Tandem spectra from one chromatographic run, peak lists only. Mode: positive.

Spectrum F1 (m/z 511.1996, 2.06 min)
# ++++ [over 70%]
184.0738
# +++ [30 to 70%]
493.3489, 511.1990
# ++ [10 to 30%]
104.1084, 185.0771, 455.1363
# + [up to 10%]
86.0984, 105.1115, 125.0006, 328.2936

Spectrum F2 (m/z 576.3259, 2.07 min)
# ++++ [over 70%]
576.3276
# +++ [30 to 70%]
531.2756
# ++ [10 to 30%]
88.1139, 119.0866
# + [up to 10%]
133.0655, 263.1281, 307.1176, 397.2038, 411.1821, 433.1523

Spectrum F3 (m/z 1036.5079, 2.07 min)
# ++++ [over 70%]
531.2751
# +++ [30 to 70%]
548.3019, 1036.5126
# + [up to 10%]
397.2013

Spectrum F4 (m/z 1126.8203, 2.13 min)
# ++++ [over 70%]
532.3369
# + [up to 10%]
473.2669, 553.2412, 616.1727, 617.1753, 618.4858

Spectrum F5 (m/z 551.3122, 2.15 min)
# ++++ [over 70%]
534.1949
# +++ [30 to 70%]
295.1952, 383.1881, 534.2831
# ++ [10 to 30%]
119.0852, 231.1752, 382.1850, 551.3145
# + [up to 10%]
120.0892, 161.0968, 232.1790

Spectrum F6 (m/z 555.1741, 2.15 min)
# ++++ [over 70%]
555.1738
# ++ [10 to 30%]
404.1658

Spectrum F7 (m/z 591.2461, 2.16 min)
# ++++ [over 70%]
591.2426
# +++ [30 to 70%]
59.0640
# ++ [10 to 30%]
339.2505, 532.2767
# + [up to 10%]
60.0666, 102.1311, 119.0872, 289.1458, 509.2219, 531.1199, 531.1672, 531.3289, 531.3557, 559.3835, 574.4526, 574.4725, 589.4410, 589.5889

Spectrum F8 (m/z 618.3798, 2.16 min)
# ++++ [over 70%]
618.3798
# +++ [30 to 70%]
88.1135
# ++ [10 to 30%]
559.1740
# + [up to 10%]
497.3503, 531.2751, 558.4572

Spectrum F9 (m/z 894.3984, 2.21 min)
# ++++ [over 70%]
638.1586, 894.3990
# ++ [10 to 30%]
594.1675
# + [up to 10%]
521.1412, 656.1693

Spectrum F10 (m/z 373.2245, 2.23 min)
# ++++ [over 70%]
295.1942
# +++ [30 to 70%]
264.2401, 338.2802, 355.2130
# ++ [10 to 30%]
246.2393, 263.2284, 284.2649, 320.3006, 332.2752, 356.1064
# + [up to 10%]
124.1248, 164.1573, 175.0094, 229.1606, 290.1346, 296.1979, 302.2957, 315.1509, 356.1747, 356.2679, 356.2906, 356.3140

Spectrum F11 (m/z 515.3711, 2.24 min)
# ++++ [over 70%]
515.3710
# ++ [10 to 30%]
247.1678, 265.1787, 273.1816
# + [up to 10%]
101.1092, 291.1923, 293.2154, 411.1641, 411.1791, 434.3946, 444.3940, 450.3493, 452.4101, 455.1843, 455.2523, 462.4042, 498.4165

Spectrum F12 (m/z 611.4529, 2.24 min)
# ++++ [over 70%]
295.1953, 551.4368
# ++ [10 to 30%]
558.4679, 576.4744, 594.4811
# + [up to 10%]
355.2185, 524.3694

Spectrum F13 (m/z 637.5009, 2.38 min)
# ++++ [over 70%]
637.4982
# ++ [10 to 30%]
321.2099, 577.4534
# + [up to 10%]
184.0736, 185.0762, 305.2445, 323.2415, 355.2574, 359.2184, 381.2260, 381.2388, 503.1895, 506.3483, 521.2673, 525.1832, 577.2898, 577.3712, 602.4733, 619.4440, 620.2822, 620.3689, 620.5054

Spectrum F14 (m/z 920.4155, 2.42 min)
# ++++ [over 70%]
638.1576, 920.4138
# ++ [10 to 30%]
594.1679
# + [up to 10%]
521.1399, 656.1684

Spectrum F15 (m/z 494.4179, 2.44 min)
# ++++ [over 70%]
477.3937
# +++ [30 to 70%]
441.3704, 459.3844, 494.4213
# + [up to 10%]
219.2149, 309.1226, 349.3116, 375.3223, 393.2424, 417.3605, 417.3852, 421.2295, 431.3710, 431.3852, 434.2878, 435.2973, 477.2810

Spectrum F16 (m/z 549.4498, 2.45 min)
# ++++ [over 70%]
532.2797
# ++ [10 to 30%]
119.0858
# + [up to 10%]
120.0890, 133.0648, 263.1289, 398.2054, 490.2861

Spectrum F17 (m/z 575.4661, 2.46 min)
# ++++ [over 70%]
575.4625
# ++ [10 to 30%]
515.3496, 546.3588, 557.4634
# + [up to 10%]
161.1315, 277.2070, 277.2232, 389.3341, 389.3546, 401.3318, 403.3489, 403.3628, 461.3685, 511.4556, 515.3297, 521.4195, 539.4290, 539.4495, 540.2823, 543.4127, 557.3693, 557.4407

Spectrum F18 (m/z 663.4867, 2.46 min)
# ++++ [over 70%]
321.2100, 603.4648
# ++ [10 to 30%]
381.2253, 663.4922
# + [up to 10%]
184.0775, 487.2716, 522.3271, 546.3432, 546.3746, 618.1773

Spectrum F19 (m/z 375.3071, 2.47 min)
# ++++ [over 70%]
357.3000
# +++ [30 to 70%]
375.3123
# ++ [10 to 30%]
315.2297
# + [up to 10%]
57.0756, 137.0839

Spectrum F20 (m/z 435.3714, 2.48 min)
# ++++ [over 70%]
239.1499
# ++ [10 to 30%]
133.0840, 352.1970, 417.3411
# + [up to 10%]
84.0821, 100.1136, 133.0649, 293.2351, 334.1773, 352.1653, 375.2274, 375.2438, 418.2152

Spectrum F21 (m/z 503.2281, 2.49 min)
# ++++ [over 70%]
377.0914
# +++ [30 to 70%]
321.0278, 433.1617
# ++ [10 to 30%]
147.0211, 433.1426, 447.1606
# + [up to 10%]
175.0201, 377.0648, 377.1231, 486.2995

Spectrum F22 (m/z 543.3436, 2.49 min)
# ++++ [over 70%]
543.3444
# ++ [10 to 30%]
506.3585
# + [up to 10%]
86.1008, 104.1088, 162.9473, 226.0115, 321.2121, 370.3807, 459.2162, 461.2969, 462.4396, 472.4232, 484.2474, 490.4250, 490.4408, 503.2553, 504.8333, 506.2900, 508.4426, 508.4614, 513.8043, 526.4544

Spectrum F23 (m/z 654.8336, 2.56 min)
# ++++ [over 70%]
638.3090
# +++ [30 to 70%]
581.2433, 582.2473, 637.3052
# + [up to 10%]
525.1802, 526.1854

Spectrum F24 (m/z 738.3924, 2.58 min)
# ++++ [over 70%]
102.1289, 637.3051
# +++ [30 to 70%]
581.2424
# ++ [10 to 30%]
101.1095, 102.0930
# + [up to 10%]
100.1138, 525.1888, 659.2896

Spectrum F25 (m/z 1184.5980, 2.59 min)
# ++++ [over 70%]
531.2733
# +++ [30 to 70%]
1184.5975
# ++ [10 to 30%]
548.3001
# + [up to 10%]
397.2022, 637.3065

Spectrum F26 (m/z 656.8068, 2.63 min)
# ++++ [over 70%]
637.3063, 639.3127
# +++ [30 to 70%]
581.2438, 583.2502, 640.3141, 656.8108
# ++ [10 to 30%]
582.2460, 584.2505, 616.1779, 638.3121, 654.3336
# + [up to 10%]
525.1824, 526.1849, 527.1866

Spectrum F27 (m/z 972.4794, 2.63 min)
# ++++ [over 70%]
637.3058
# +++ [30 to 70%]
654.3334
# ++ [10 to 30%]
581.2433, 638.3106, 972.4817

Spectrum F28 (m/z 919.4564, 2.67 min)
# ++++ [over 70%]
637.3062, 638.3096
# +++ [30 to 70%]
531.2743, 582.2428
# ++ [10 to 30%]
581.2419, 654.3282, 919.4539
# + [up to 10%]
282.2799, 283.1209, 397.1972, 525.1849, 526.1821, 532.2817, 548.2877, 659.2914

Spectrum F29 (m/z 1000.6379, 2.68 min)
# ++++ [over 70%]
364.3425
# +++ [30 to 70%]
151.0960, 347.3162, 1000.6411
# + [up to 10%]
617.1759

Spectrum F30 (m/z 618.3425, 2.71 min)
# ++++ [over 70%]
88.1137
# +++ [30 to 70%]
531.2748
# ++ [10 to 30%]
559.1694
# + [up to 10%]
88.0769, 119.0860

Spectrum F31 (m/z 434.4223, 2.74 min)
# ++++ [over 70%]
88.1133, 434.4212
# ++ [10 to 30%]
378.0950, 381.3312, 399.3283, 417.2188
# + [up to 10%]
119.0872, 393.3163, 399.2715, 416.3709, 417.1648, 417.2484

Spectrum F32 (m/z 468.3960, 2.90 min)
# ++++ [over 70%]
468.3947
# +++ [30 to 70%]
283.1766
# ++ [10 to 30%]
433.3725, 451.3614
# + [up to 10%]
85.0313, 89.0619, 133.0851, 177.1125, 239.1473, 294.3159, 296.3235, 312.3271, 314.3405, 391.3527, 397.3416, 405.3722, 415.3566, 425.3051, 433.4106, 450.3256, 450.3467

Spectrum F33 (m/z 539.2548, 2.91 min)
# ++++ [over 70%]
539.2582
# +++ [30 to 70%]
522.4260
# ++ [10 to 30%]
159.0811, 184.0738, 231.0767, 483.1893, 504.4183, 521.3781
# + [up to 10%]
104.1082, 107.0484, 131.0855, 175.0152, 185.0773, 253.1190, 373.1025, 376.3564, 392.3578, 462.3058, 468.3931, 486.4114, 504.3946, 521.4422

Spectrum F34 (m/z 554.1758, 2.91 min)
# ++++ [over 70%]
371.1018
# +++ [30 to 70%]
355.0701
# ++ [10 to 30%]
223.0635, 266.9986, 281.0509, 537.1503, 554.1723
# + [up to 10%]
207.0323, 297.0827, 519.1398

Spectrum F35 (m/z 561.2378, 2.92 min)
# ++++ [over 70%]
561.2380
# + [up to 10%]
376.1164, 502.2915, 505.1837, 543.3766

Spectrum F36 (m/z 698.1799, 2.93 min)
# ++++ [over 70%]
638.1580
# +++ [30 to 70%]
698.1798
# ++ [10 to 30%]
521.1400, 594.1709
# + [up to 10%]
656.1728

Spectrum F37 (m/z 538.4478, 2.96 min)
# ++++ [over 70%]
184.0728, 521.4202
# +++ [30 to 70%]
503.4090, 520.3705
# ++ [10 to 30%]
104.1077, 538.4471
# + [up to 10%]
223.1738, 279.2296, 391.3605, 457.4102, 467.3913, 485.3992, 520.3972

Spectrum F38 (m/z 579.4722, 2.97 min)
# ++++ [over 70%]
561.4854
# +++ [30 to 70%]
59.0633, 534.2876, 543.4631
# ++ [10 to 30%]
119.0890, 265.2106, 519.2578, 519.3820, 523.3621
# + [up to 10%]
120.0866, 171.0945

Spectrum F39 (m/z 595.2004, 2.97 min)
# ++++ [over 70%]
595.1985
# +++ [30 to 70%]
560.4783, 578.4891
# ++ [10 to 30%]
59.0627, 554.2536, 577.4780
# + [up to 10%]
392.3658, 405.3857, 406.3861, 478.3983, 524.4581, 535.3250, 542.4467, 542.4637, 559.4711

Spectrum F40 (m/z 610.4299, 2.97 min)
# ++++ [over 70%]
610.4299
# +++ [30 to 70%]
417.3709
# ++ [10 to 30%]
151.0753, 557.3855
# + [up to 10%]
441.3763, 482.3767, 593.3974, 593.4737

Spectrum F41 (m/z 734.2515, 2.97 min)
# ++++ [over 70%]
616.1779
# ++ [10 to 30%]
638.1556, 674.2296, 734.2504

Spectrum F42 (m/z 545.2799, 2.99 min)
# ++++ [over 70%]
435.1703
# +++ [30 to 70%]
229.0027, 545.2791
# ++ [10 to 30%]
183.0413
# + [up to 10%]
379.1084

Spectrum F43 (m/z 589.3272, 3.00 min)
# ++++ [over 70%]
589.3276
# ++ [10 to 30%]
59.0633

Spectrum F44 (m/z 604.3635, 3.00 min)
# ++++ [over 70%]
604.3577
# ++ [10 to 30%]
74.0980, 531.2650, 544.3775, 587.3250
# + [up to 10%]
59.0670, 88.1131, 119.0847, 228.9955, 229.0027, 323.2808, 397.2045, 435.1627, 435.1856, 436.1784, 523.9593, 546.3550, 586.4646, 586.4963

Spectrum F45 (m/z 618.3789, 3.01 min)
# ++++ [over 70%]
618.3782
# +++ [30 to 70%]
88.1137
# ++ [10 to 30%]
531.2725, 559.1674
# + [up to 10%]
88.0773, 119.0859, 397.1991, 435.1671, 500.1470, 545.1581, 545.2951

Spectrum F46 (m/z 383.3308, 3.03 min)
# ++++ [over 70%]
383.3304
# +++ [30 to 70%]
323.2269
# + [up to 10%]
325.2834

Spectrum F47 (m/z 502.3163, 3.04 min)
# ++++ [over 70%]
502.3215
# +++ [30 to 70%]
88.1145, 133.0625, 201.1221, 323.2348, 351.1934, 382.2650
# ++ [10 to 30%]
119.0861, 157.1050, 158.0118, 168.0909, 173.1311, 183.1199, 257.1737, 323.2201, 351.2096, 443.3080, 461.1797, 484.3696, 485.3470, 485.3734
# + [up to 10%]
467.3700

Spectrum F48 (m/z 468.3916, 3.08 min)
# ++++ [over 70%]
468.3959
# +++ [30 to 70%]
307.2493
# ++ [10 to 30%]
283.1757, 367.2752, 408.2986, 415.3529, 451.3715
# + [up to 10%]
89.0660, 133.0869, 177.1098, 239.1571, 349.2595, 385.2786, 405.3699, 408.1980, 408.2238, 408.3376, 427.3108, 427.3364, 433.3701

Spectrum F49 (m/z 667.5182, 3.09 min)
# ++++ [over 70%]
323.2252, 607.4969, 667.5174
# ++ [10 to 30%]
309.2100
# + [up to 10%]
383.2467

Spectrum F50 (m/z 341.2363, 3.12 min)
# ++++ [over 70%]
323.2249
# ++ [10 to 30%]
341.2364

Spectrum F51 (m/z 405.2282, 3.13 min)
# ++++ [over 70%]
323.2256
# +++ [30 to 70%]
405.2314
# + [up to 10%]
345.2131, 364.2525

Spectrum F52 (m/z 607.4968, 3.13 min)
# ++++ [over 70%]
323.2258, 607.4954
# + [up to 10%]
431.3967

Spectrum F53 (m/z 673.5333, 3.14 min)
# ++++ [over 70%]
329.2429
# +++ [30 to 70%]
673.5355
# ++ [10 to 30%]
367.2822
# + [up to 10%]
389.2642

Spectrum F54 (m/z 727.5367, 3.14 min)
# ++++ [over 70%]
667.5191
# ++ [10 to 30%]
309.2092, 443.2683, 607.4966
# + [up to 10%]
323.2246, 383.2512, 727.5366

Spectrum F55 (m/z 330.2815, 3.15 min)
# ++++ [over 70%]
91.0559, 149.0227, 313.1425, 330.2808
# +++ [30 to 70%]
205.0866, 282.2779
# ++ [10 to 30%]
75.0280
# + [up to 10%]
92.0542, 239.0706, 253.2256, 281.2622, 295.2321, 295.2698, 313.2756

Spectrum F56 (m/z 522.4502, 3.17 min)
# ++++ [over 70%]
505.4247
# +++ [30 to 70%]
487.4089, 522.4525
# ++ [10 to 30%]
184.0769, 449.1385, 469.4110, 481.2193
# + [up to 10%]
225.1795, 263.2384, 375.3193, 469.3909, 481.2003, 504.3535, 505.1859

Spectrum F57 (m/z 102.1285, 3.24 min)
# ++++ [over 70%]
102.1283
# +++ [30 to 70%]
60.0475
# ++ [10 to 30%]
60.0833
# + [up to 10%]
58.0675, 74.0981

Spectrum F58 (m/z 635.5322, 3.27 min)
# ++++ [over 70%]
635.5379
# ++ [10 to 30%]
59.0640, 329.2426, 573.1790, 617.4513, 618.1913
# + [up to 10%]
228.2033, 337.2192, 349.2485, 353.2587, 355.2261, 500.1667, 548.3943, 553.2542, 573.3472, 573.3708, 573.3916, 573.4201, 575.3479, 575.3919, 616.1968, 617.1957

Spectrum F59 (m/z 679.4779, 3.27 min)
# ++++ [over 70%]
679.4753
# +++ [30 to 70%]
619.1835
# ++ [10 to 30%]
184.0716, 618.1796
# + [up to 10%]
100.1138, 335.1260, 560.1779, 617.1664, 619.4635

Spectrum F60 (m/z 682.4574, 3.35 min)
# ++++ [over 70%]
682.4579
# +++ [30 to 70%]
637.3405
# ++ [10 to 30%]
622.1806, 665.3478
# + [up to 10%]
59.0629, 119.0861, 133.0641, 133.0866, 237.1625, 279.1190, 353.1908, 397.1973, 505.1662, 525.2205, 531.2748, 581.2802, 581.2985, 622.2048, 680.2122

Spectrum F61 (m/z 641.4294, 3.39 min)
# ++++ [over 70%]
219.1739, 641.4364
# + [up to 10%]
361.2253

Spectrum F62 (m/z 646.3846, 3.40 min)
# ++++ [over 70%]
646.3813
# + [up to 10%]
184.0703, 210.0426, 219.1729, 241.1631, 382.1761, 428.2060, 428.2235, 461.2935, 583.3632, 586.1517, 602.1992, 605.4003, 629.3785

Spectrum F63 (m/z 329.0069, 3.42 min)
# ++++ [over 70%]
98.9841, 329.0098
# +++ [30 to 70%]
174.9896, 253.0009
# ++ [10 to 30%]
176.9896
# + [up to 10%]
59.0634, 88.1126, 139.1105, 182.9061, 183.0588, 250.9980, 310.9098, 312.3087

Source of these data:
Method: positive mode
Run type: pooled QC
Project: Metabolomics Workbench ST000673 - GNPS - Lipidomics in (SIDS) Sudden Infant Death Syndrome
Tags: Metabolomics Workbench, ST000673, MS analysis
